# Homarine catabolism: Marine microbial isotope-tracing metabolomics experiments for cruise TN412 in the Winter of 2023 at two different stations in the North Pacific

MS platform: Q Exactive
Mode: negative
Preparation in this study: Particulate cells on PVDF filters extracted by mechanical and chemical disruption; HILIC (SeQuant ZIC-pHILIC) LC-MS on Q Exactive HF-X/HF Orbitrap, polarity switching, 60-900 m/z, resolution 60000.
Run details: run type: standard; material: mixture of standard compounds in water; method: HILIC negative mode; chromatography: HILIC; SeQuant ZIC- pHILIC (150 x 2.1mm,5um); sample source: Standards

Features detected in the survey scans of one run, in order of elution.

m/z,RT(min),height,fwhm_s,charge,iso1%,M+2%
98.024,13.02,1.7e5,11,-,-,-
228.070,13.02,3.5e4,10,-,-,-
74.024,13.04,1.2e5,12,-,-,-
129.091,13.04,1.0e5,78,-,-,-
71.013,13.04,4.8e4,20,-,-,-
208.950,13.04,3.6e4,18,-,-,-
219.175,13.04,3.3e4,21,-,-,-
78.918,13.04,2.7e4,6,-,-,-
86.516,13.05,4.9e4,6,-,-,-
558.065,13.07,1.4e5,10,-,-,-
421.069,13.07,5.2e4,9,-,-,-
257.948,13.10,4.0e4,6,-,-,-
173.977,13.10,2.9e4,5,-,-,-
114.933,13.11,3.2e4,16,-,-,-
93.017,13.11,3.1e4,7,-,-,-
61.027,13.13,7.3e4,30,-,-,-
95.975,13.13,5.0e4,6,-,-,-
170.996,13.13,2.9e4,19,-,-,-
226.952,13.16,2.8e4,5,-,-,-
283.630,13.17,4.1e4,17,-,-,-
312.897,13.17,3.1e4,19,-,-,-
172.957,13.17,2.7e4,10,-,-,-
195.050,13.17,2.5e4,8,-,-,-
145.051,13.19,9.5e4,10,-,-,-
120.056,13.19,8.5e4,9,-,-,-
90.009,13.19,3.8e4,18,-,-,-
311.399,13.19,3.7e4,17,-,-,-
80.916,13.21,3.9e4,18,-,-,-
157.997,13.21,2.8e4,4,-,-,-
92.024,13.22,1.6e5,5,-,-,-
121.051,13.22,7.6e4,7,-,-,-
210.986,13.22,5.7e4,11,-,-,-
220.944,13.22,5.4e4,14,-,-,-
61.004,13.22,5.3e4,5,-,-,-
250.967,13.22,3.4e4,6,-,-,-
174.940,13.22,3.3e4,25,-,-,-
186.078,13.22,2.8e4,8,-,-,-
230.955,13.24,3.8e4,23,-,-,-
257.948,13.24,3.2e4,7,-,-,-
228.070,13.24,2.9e4,7,-,-,-
136.051,13.25,8.8e4,10,-,-,-
311.897,13.25,4.8e4,7,-,-,-
158.963,13.25,3.0e4,9,-,-,-
115.003,13.25,3.0e4,7,-,-,-
78.918,13.25,2.8e4,7,-,-,-
193.973,13.27,5.9e4,94,-,-,-
82.040,13.28,9.7e4,11,-,-,-
134.035,13.28,8.9e4,8,-,-,-
123.055,13.28,7.6e4,9,-,-,-
133.051,13.28,4.9e4,5,-,-,-
230.967,13.30,2.7e4,14,-,-,-
135.944,13.31,1.4e5,55,-,-,-
117.018,13.31,5.4e4,31,-,-,-
310.898,13.31,4.1e4,15,-,-,-
256.424,13.31,3.8e4,5,-,-,-
114.933,13.31,2.8e4,47,-,-,-
629.046,13.33,4.6e4,9,-,-,-
151.039,13.33,4.1e4,44,-,-,-
353.499,13.33,2.7e4,7,-,-,-
158.963,13.34,3.5e4,5,-,-,-
146.024,13.36,3.9e4,6,-,-,-
208.949,13.36,3.6e4,7,-,-,-
129.055,13.37,3.7e4,15,-,-,-
169.098,13.37,2.2e4,8,-,-,-
61.027,13.39,8.0e4,7,-,-,-
198.956,13.39,6.1e4,71,-,-,-
189.979,13.41,3.5e4,5,-,-,-
150.970,13.41,3.3e4,10,-,-,-
265.968,13.42,6.6e4,9,-,-,-
61.998,13.44,1.1e5,215,-,-,-
132.056,13.45,1.4e5,8,-,-,-
212.876,13.45,3.2e4,18,-,-,-
168.990,13.47,1.3e5,10,-,-,-
228.070,13.47,2.9e4,14,-,-,-
78.958,13.48,7.7e4,17,-,-,-
256.236,13.48,3.8e4,16,-,-,-
71.013,13.51,6.4e4,63,-,-,-
178.959,13.51,4.6e4,12,-,-,-
78.918,13.55,3.4e4,10,-,-,-
80.916,13.55,3.2e4,49,-,-,-
228.028,13.55,2.8e4,9,-,-,-
237.055,13.56,1.2e5,12,-,-,-
312.896,13.56,4.1e4,8,-,-,-
102.055,13.56,3.9e4,35,-,-,-
129.091,13.58,1.0e5,19,-,-,-
61.027,13.58,7.0e4,28,-,-,-
300.924,13.58,4.8e4,93,-,-,-
242.933,13.58,3.3e4,6,-,-,-
360.888,13.58,3.0e4,6,-,-,-
226.950,13.59,3.0e4,16,-,-,-
169.098,13.61,3.6e4,19,-,-,-
122.975,13.62,1.3e5,31,-,-,-
230.955,13.62,3.6e4,13,-,-,-
258.944,13.62,3.5e4,12,-,-,-
87.008,13.64,3.7e4,10,-,-,-
257.948,13.64,3.5e4,22,-,-,-
95.975,13.65,3.2e4,7,-,-,-
256.424,13.65,2.9e4,14,-,-,-
220.938,13.67,4.3e4,25,-,-,-
221.937,13.67,2.9e4,8,-,-,-
194.970,13.67,2.4e4,19,-,-,-
311.398,13.68,4.4e4,25,-,-,-
288.958,13.68,2.8e4,6,-,-,-
156.000,13.70,8.7e4,71,-,-,-
212.132,13.70,4.2e4,18,-,-,-
208.950,13.70,3.5e4,19,-,-,-
100.039,13.70,3.1e4,11,-,-,-
111.019,13.70,2.9e4,8,-,-,-
214.080,13.71,1.4e5,23,-,-,-
256.923,13.71,5.0e4,42,-,-,-
207.948,13.71,4.3e4,11,-,-,-
283.629,13.71,4.2e4,41,-,-,-
174.940,13.71,3.0e4,7,-,-,-
173.977,13.71,2.7e4,6,-,-,-
82.029,13.73,7.0e4,6,-,-,-
261.040,13.73,5.6e4,8,-,-,-
199.170,13.73,4.6e4,23,-,-,-
310.898,13.75,4.4e4,21,-,-,-
135.970,13.76,2.4e4,9,-,-,-
92.024,13.79,8.3e4,6,-,-,-
148.051,13.79,4.9e4,6,-,-,-
163.062,13.79,3.0e4,7,-,-,-
124.061,13.79,2.4e4,11,-,-,-
311.897,13.81,4.4e4,32,-,-,-
263.912,13.81,3.8e4,11,-,-,-
165.019,13.81,3.0e4,8,-,-,-
212.876,13.82,4.2e4,18,-,-,-
228.070,13.85,3.7e4,19,-,-,-
165.040,13.85,2.8e4,7,-,-,-
253.925,13.85,2.5e4,10,-,-,-
220.970,13.87,5.0e4,12,-,-,-
173.977,13.87,3.8e4,17,-,-,-
219.175,13.87,3.1e4,19,-,-,-
103.998,13.92,1.6e5,105,-,-,-
447.992,13.92,6.0e4,16,-,-,-
61.037,13.92,4.1e4,11,-,-,-
256.236,13.92,3.8e4,14,-,-,-
78.958,13.93,3.8e4,18,-,-,-
171.006,13.93,2.6e4,9,-,-,-
466.003,13.95,6.7e4,19,-,-,-
204.966,13.95,5.3e4,19,-,-,-
133.013,13.95,5.3e4,18,-,-,-
124.106,13.95,2.9e4,21,-,-,-
180.957,13.95,2.5e4,16,-,-,-
230.955,13.96,2.9e4,6,-,-,-
426.023,13.98,9.2e4,15,-,-,-
61.027,13.98,6.7e4,6,-,-,-
78.918,13.99,3.0e4,21,-,-,-
134.046,14.01,5.9e4,24,-,-,-
257.948,14.01,2.7e4,5,-,-,-
312.896,14.02,3.7e4,18,-,-,-
314.937,14.05,2.9e4,10,-,-,-
206.952,14.07,1.0e5,49,-,-,-
254.924,14.07,5.0e4,7,-,-,-
174.940,14.07,3.2e4,13,-,-,-
61.027,14.08,6.7e4,7,-,-,-
129.055,14.08,4.3e4,32,-,-,-
61.005,14.08,4.1e4,5,-,-,-
233.934,14.08,2.7e4,6,-,-,-
169.098,14.10,3.9e4,15,-,-,-
172.976,14.13,1.2e5,23,-,-,-
288.958,14.13,3.0e4,18,-,-,-
65.013,14.15,1.6e5,11,-,-,-
86.024,14.15,6.0e4,24,-,-,-
311.898,14.15,6.0e4,11,-,-,-
94.028,14.15,4.2e4,9,-,-,-
255.923,14.18,6.6e4,65,-,-,-
102.055,14.18,6.1e4,10,-,-,-
180.958,14.18,4.0e4,7,-,-,-
340.917,14.18,3.0e4,6,-,-,-
93.017,14.19,2.9e4,6,-,-,-
242.933,14.22,3.4e4,6,-,-,-
211.278,14.24,3.8e4,38,-,-,-
212.876,14.24,3.8e4,11,-,-,-
256.236,14.24,3.1e4,10,-,-,-
148.112,14.25,4.5e4,108,-,-,-
316.903,14.25,2.6e4,7,-,-,-
114.935,14.25,2.2e4,6,-,-,-
587.018,14.27,1.1e5,9,-,-,-
114.934,14.27,3.6e4,30,-,-,-
274.945,14.27,2.6e4,5,-,-,-
61.027,14.29,7.0e4,33,-,-,-
141.001,14.30,1.1e5,111,-,-,-
339.904,14.30,3.4e4,14,-,-,-
282.522,14.30,3.3e4,7,-,-,-
221.943,14.32,4.6e4,17,-,-,-
312.397,14.33,5.6e4,33,-,-,-
220.944,14.33,4.7e4,77,-,-,-
208.449,14.33,4.0e4,6,-,-,-
208.949,14.33,3.2e4,23,-,-,-
61.017,14.35,1.6e5,8,-,-,-
207.953,14.35,2.8e4,5,-,-,-
134.046,14.36,3.6e4,11,-,-,-
145.122,14.39,4.4e4,34,-,-,-
263.912,14.39,3.9e4,26,-,-,-
254.425,14.39,3.8e4,12,-,-,-
174.940,14.39,3.4e4,7,-,-,-
301.925,14.39,3.4e4,8,-,-,-
212.016,14.39,3.1e4,7,-,-,-
243.932,14.39,2.3e4,13,-,-,-
